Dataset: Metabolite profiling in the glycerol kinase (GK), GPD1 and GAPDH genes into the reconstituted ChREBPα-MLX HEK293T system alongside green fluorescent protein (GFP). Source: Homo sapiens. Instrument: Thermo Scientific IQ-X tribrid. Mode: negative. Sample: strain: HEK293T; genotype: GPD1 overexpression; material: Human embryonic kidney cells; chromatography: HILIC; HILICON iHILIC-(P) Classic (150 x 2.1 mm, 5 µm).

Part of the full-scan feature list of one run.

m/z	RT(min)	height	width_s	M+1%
717.042	11.62	1.8e4	11	-
342.032	11.62	1.6e4	9	27
129.029	11.62	1.6e4	9	-
358.018	11.64	1.1e5	12	11
419.987	11.64	7.9e4	9	22
320.040	11.64	6.1e4	9	-
320.084	11.64	4.6e4	11	-
302.067	11.64	3.1e4	11	-
424.036	11.64	2.5e4	11	16
586.217	11.64	2.1e4	8	26
302.077	11.64	2.0e4	11	-
87.045	11.64	1.6e4	259	-
144.030	11.64	1.6e4	259	-
173.009	11.69	2.2e5	9	-
129.019	11.69	1.4e5	6	-
133.014	11.69	1.3e5	6	-
505.988	11.69	6.2e4	6	-
174.040	11.69	4.3e4	6	-
171.006	11.69	4.3e4	6	-
221.060	11.69	3.9e4	9	-
263.475	11.69	2.6e4	8	-
103.999	11.69	2.0e4	53	-
527.957	11.69	2.0e4	6	-
294.993	11.69	1.9e4	11	-
426.022	11.69	1.8e4	6	-
129.019	11.80	1.5e4	8	-
148.040	11.83	1.7e4	293	-
98.967	11.85	1.1e5	202	-
100.040	11.85	3.7e4	112	-
101.024	11.91	1.2e5	38	-
102.020	11.91	7.8e4	24	-
96.977	11.91	3.4e4	40	-
112.985	11.93	1.1e5	65	-
95.980	11.96	6.0e4	90	-
126.031	11.96	5.3e4	16	-
159.114	11.96	2.7e4	14	-
505.979	11.98	3.0e4	8	-
116.928	12.12	1.0e5	160	-
96.009	12.12	6.4e4	260	-
236.861	12.12	1.5e4	50	-
